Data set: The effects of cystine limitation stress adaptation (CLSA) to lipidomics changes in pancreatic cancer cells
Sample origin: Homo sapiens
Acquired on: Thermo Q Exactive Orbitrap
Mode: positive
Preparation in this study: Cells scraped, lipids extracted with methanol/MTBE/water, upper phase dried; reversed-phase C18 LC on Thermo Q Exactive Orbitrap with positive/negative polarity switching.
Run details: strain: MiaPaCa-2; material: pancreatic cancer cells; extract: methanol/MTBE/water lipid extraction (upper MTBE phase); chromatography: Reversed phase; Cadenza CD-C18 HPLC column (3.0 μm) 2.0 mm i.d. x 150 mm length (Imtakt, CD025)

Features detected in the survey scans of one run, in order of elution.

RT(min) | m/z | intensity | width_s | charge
22.24 | 716.5584 | 1.7e6 | 16 | 1
22.24 | 629.5507 | 1.6e6 | 13 | -
22.24 | 604.5370 | 9.3e5 | 10 | -
22.24 | 434.2384 | 7.0e5 | 13 | -
22.24 | 289.1644 | 5.1e5 | 32 | -
22.24 | 330.2638 | 4.6e5 | 16 | -
22.29 | 819.6581 | 1.6e6 | 11 | 1
22.29 | 603.5330 | 1.3e6 | 15 | -
22.29 | 800.6127 | 9.1e5 | 15 | -
22.29 | 329.0051 | 6.1e5 | 45 | -
22.35 | 847.6897 | 4.9e6 | 15 | 1
22.35 | 768.5512 | 4.4e6 | 15 | 1
22.35 | 808.6656 | 3.4e6 | 21 | 1
22.35 | 837.6844 | 1.8e6 | 18 | 1
22.35 | 805.6433 | 1.8e6 | 15 | 1
22.35 | 605.5375 | 1.6e6 | 11 | 1
22.35 | 596.5614 | 1.4e6 | 11 | 1
22.35 | 833.6750 | 1.3e6 | 11 | -
22.35 | 186.6406 | 1.0e6 | 11 | -
22.35 | 183.1016 | 6.9e5 | 70 | -
22.39 | 844.6059 | 3.5e6 | 15 | 1
22.39 | 632.5972 | 5.7e5 | 15 | -
22.39 | 732.5532 | 5.5e5 | 54 | -
22.43 | 912.7074 | 3.7e6 | 15 | 1
22.43 | 798.6363 | 3.7e6 | 15 | 1
22.43 | 568.5663 | 3.5e6 | 12 | -
22.43 | 996.8009 | 1.5e6 | 12 | -
22.43 | 447.3470 | 3.7e5 | 38 | -
22.43 | 181.1223 | 3.7e5 | 64 | -
22.43 | 328.2482 | 3.7e5 | 31 | -
22.49 | 570.5457 | 5.9e6 | 12 | 1
22.49 | 680.6189 | 4.9e6 | 16 | 1
22.49 | 822.6368 | 4.5e6 | 12 | 1
22.49 | 718.5738 | 3.8e6 | 16 | 1
22.49 | 746.6639 | 3.6e6 | 12 | 1
22.49 | 694.6344 | 3.3e6 | 16 | 1
22.49 | 708.6496 | 2.9e6 | 19 | 1
22.49 | 654.6388 | 2.4e6 | 12 | -
22.49 | 688.5871 | 2.3e6 | 10 | -
22.49 | 704.6187 | 1.7e6 | 9 | -
22.49 | 553.5195 | 1.7e6 | 12 | -
22.49 | 812.6523 | 1.5e6 | 10 | -
22.49 | 626.6084 | 1.1e6 | 12 | -
22.49 | 492.3165 | 1.1e6 | 15 | -
22.49 | 854.6629 | 8.9e5 | 25 | 1
22.49 | 374.2172 | 5.2e5 | 35 | -
22.49 | 492.2806 | 4.8e5 | 73 | -
22.49 | 227.2117 | 4.1e5 | 29 | -
22.49 | 330.1908 | 3.6e5 | 52 | -
22.49 | 227.1277 | 3.6e5 | 18 | -
22.54 | 643.5271 | 2.3e6 | 13 | -
22.54 | 544.5300 | 2.2e6 | 13 | -
22.54 | 527.5035 | 1.6e6 | 13 | -
22.54 | 156.1383 | 1.3e6 | 74 | -
22.54 | 659.5017 | 8.2e5 | 13 | -
22.54 | 246.1699 | 8.0e5 | 74 | -
22.54 | 450.3577 | 7.6e5 | 42 | -
22.54 | 386.2536 | 7.0e5 | 62 | -
22.54 | 272.1492 | 6.8e5 | 41 | -
22.54 | 182.1904 | 6.6e5 | 40 | -
22.54 | 494.2956 | 6.6e5 | 17 | -
22.54 | 402.2487 | 6.4e5 | 31 | -
22.54 | 292.1754 | 6.0e5 | 22 | -
22.54 | 223.2169 | 6.0e5 | 42 | -
22.54 | 386.2900 | 5.8e5 | 23 | -
22.54 | 260.1856 | 5.7e5 | 26 | -
22.54 | 350.2173 | 5.4e5 | 38 | -
22.54 | 405.2677 | 5.3e5 | 73 | -
22.54 | 364.1964 | 4.9e5 | 51 | -
22.54 | 280.1753 | 4.6e5 | 61 | -
22.54 | 154.1590 | 4.6e5 | 58 | -
22.54 | 316.2482 | 4.5e5 | 31 | -
22.54 | 376.1965 | 4.4e5 | 39 | -
22.54 | 235.1692 | 3.9e5 | 40 | -
22.54 | 300.1804 | 3.8e5 | 26 | -
22.54 | 226.2277 | 3.6e5 | 83 | -
22.54 | 344.2067 | 3.5e5 | 13 | -
22.60 | 767.4438 | 4.8e6 | 13 | 1
22.60 | 378.2121 | 4.6e6 | 36 | 1
22.60 | 334.1858 | 3.6e6 | 178 | 1
22.60 | 795.4748 | 3.5e6 | 13 | 1
22.60 | 781.4590 | 3.3e6 | 13 | 1
22.60 | 362.2171 | 3.3e6 | 46 | 1
22.60 | 322.1859 | 2.9e6 | 36 | 1
22.60 | 318.1910 | 2.8e6 | 77 | -
22.60 | 376.2329 | 2.1e6 | 71 | -
22.60 | 756.6341 | 1.9e6 | 13 | -
22.60 | 876.6837 | 1.8e6 | 22 | 1
22.60 | 434.2748 | 1.8e6 | 68 | -
22.60 | 364.2329 | 1.8e6 | 20 | -
22.60 | 306.1909 | 1.7e6 | 52 | -
22.60 | 167.1543 | 1.6e6 | 68 | -
22.60 | 360.2379 | 1.4e6 | 71 | 1
22.60 | 378.2484 | 1.3e6 | 71 | 1
22.60 | 380.2279 | 1.2e6 | 25 | -
22.60 | 436.2542 | 1.2e6 | 38 | 1
22.60 | 332.2065 | 1.1e6 | 25 | -
22.60 | 304.1754 | 1.0e6 | 20 | -
22.60 | 348.2016 | 9.1e5 | 73 | -
22.60 | 181.1699 | 9.0e5 | 20 | -
22.60 | 260.1492 | 8.8e5 | 32 | -
22.60 | 420.3318 | 8.6e5 | 54 | -
22.60 | 149.0233 | 8.6e5 | 79 | -
22.60 | 266.1597 | 7.4e5 | 54 | -
22.60 | 216.1959 | 7.3e5 | 37 | -
22.60 | 416.2642 | 7.2e5 | 22 | -
22.60 | 216.1594 | 7.1e5 | 19 | -
22.60 | 418.2434 | 7.0e5 | 27 | -
22.60 | 227.2481 | 6.9e5 | 37 | -
22.60 | 230.1750 | 6.7e5 | 58 | -
22.60 | 199.2169 | 6.4e5 | 28 | -
22.60 | 350.1810 | 6.2e5 | 19 | -
22.60 | 308.2068 | 6.1e5 | 22 | -
22.60 | 448.2541 | 5.8e5 | 39 | -
22.60 | 218.1386 | 5.6e5 | 17 | -
22.60 | 320.1704 | 5.0e5 | 33 | -
22.60 | 850.6314 | 4.7e5 | 16 | -
22.60 | 466.2650 | 4.6e5 | 38 | -
22.60 | 302.1597 | 4.5e5 | 39 | -
22.60 | 324.2015 | 4.4e5 | 38 | -
22.60 | 404.2281 | 3.9e5 | 26 | -
22.65 | 617.5114 | 5.2e6 | 17 | 1
22.65 | 958.7179 | 3.0e6 | 13 | 1
22.65 | 262.1648 | 1.8e6 | 93 | -
22.65 | 806.6048 | 1.7e6 | 27 | 1
22.65 | 278.1597 | 1.6e6 | 180 | -
22.65 | 336.2014 | 1.5e6 | 37 | -
22.65 | 452.2492 | 1.2e6 | 45 | -
22.65 | 248.1492 | 1.1e6 | 95 | -
22.65 | 316.1755 | 9.1e5 | 22 | -
22.65 | 490.3012 | 7.0e5 | 48 | -
22.65 | 202.1802 | 6.4e5 | 27 | -
22.65 | 416.3008 | 6.3e5 | 65 | -
22.65 | 476.2853 | 6.3e5 | 27 | -
22.65 | 244.1544 | 5.9e5 | 61 | -
22.65 | 388.2327 | 5.6e5 | 32 | -
22.65 | 255.1591 | 5.5e5 | 38 | -
22.65 | 390.2122 | 5.3e5 | 54 | -
22.65 | 271.1537 | 3.3e5 | 65 | -
22.71 | 1207.0793 | 5.0e6 | 13 | 1
22.71 | 577.5152 | 3.6e6 | 17 | 1
22.71 | 339.2881 | 3.2e6 | 20 | -
22.71 | 1212.0334 | 2.7e6 | 13 | 1
22.71 | 818.5904 | 2.5e6 | 17 | 1
22.71 | 404.2642 | 2.1e6 | 76 | -
22.71 | 633.4857 | 1.9e6 | 17 | 1
22.71 | 653.5831 | 1.5e6 | 13 | -
22.71 | 595.5286 | 8.6e5 | 10 | -
22.71 | 450.2698 | 8.0e5 | 45 | -
22.71 | 360.2742 | 6.3e5 | 26 | -
22.76 | 760.5849 | 4.8e6 | 17 | -
22.76 | 596.5610 | 3.8e6 | 13 | 1
22.76 | 664.5872 | 2.9e6 | 17 | 1
22.76 | 813.6847 | 2.3e6 | 17 | 1
22.76 | 825.6866 | 1.6e6 | 20 | -
22.76 | 734.5688 | 1.1e6 | 17 | -
22.76 | 838.6674 | 9.8e5 | 13 | -
22.76 | 680.6536 | 9.5e5 | 13 | -
22.76 | 748.6812 | 7.2e5 | 10 | -
22.76 | 241.2638 | 5.9e5 | 40 | -
22.82 | 786.6009 | 3.7e6 | 17 | 1
22.82 | 290.1597 | 1.5e6 | 133 | -
22.82 | 744.5911 | 1.4e6 | 17 | 1
22.82 | 522.3276 | 5.5e5 | 32 | -
22.87 | 313.2723 | 5.2e6 | 23 | 1
22.87 | 591.4956 | 4.4e6 | 13 | -
22.87 | 551.5003 | 2.1e6 | 13 | -
22.87 | 756.5898 | 1.9e6 | 17 | 1
22.87 | 627.5678 | 9.4e5 | 10 | -
22.87 | 352.1964 | 5.1e5 | 10 | -
22.87 | 434.3111 | 4.9e5 | 20 | -
22.87 | 370.2586 | 4.9e5 | 23 | -
22.93 | 776.6146 | 2.9e6 | 13 | 1
22.93 | 808.6213 | 2.8e6 | 13 | 1
22.93 | 824.6152 | 2.5e6 | 20 | 1
22.93 | 828.6896 | 2.1e6 | 17 | 1
22.93 | 432.2956 | 1.8e6 | 71 | -
22.93 | 448.2904 | 1.6e6 | 71 | -
22.93 | 874.6301 | 1.5e6 | 10 | -
22.93 | 464.3220 | 8.3e5 | 46 | -
22.93 | 490.3374 | 6.3e5 | 37 | -
22.93 | 199.1806 | 5.5e5 | 83 | -
22.93 | 178.1590 | 5.5e5 | 42 | -
22.93 | 550.3586 | 5.2e5 | 23 | -
22.93 | 338.3415 | 4.6e5 | 51 | -
22.93 | 430.2801 | 4.5e5 | 51 | -
22.93 | 421.2627 | 4.4e5 | 40 | -
22.93 | 366.2482 | 4.2e5 | 10 | -
22.98 | 780.5897 | 4.0e6 | 13 | 1
22.98 | 798.5998 | 2.1e6 | 13 | -
22.98 | 390.2848 | 1.9e6 | 71 | -
22.98 | 796.6190 | 1.7e6 | 27 | 1
22.98 | 761.6526 | 1.6e6 | 20 | 1
22.98 | 288.2169 | 1.2e6 | 54 | -
22.98 | 330.2274 | 1.0e6 | 70 | -
22.98 | 436.2904 | 7.7e5 | 42 | -
22.98 | 336.2380 | 6.5e5 | 40 | -
22.98 | 356.2430 | 6.3e5 | 42 | -
22.98 | 364.2689 | 6.1e5 | 23 | -
22.98 | 460.3268 | 5.3e5 | 25 | -
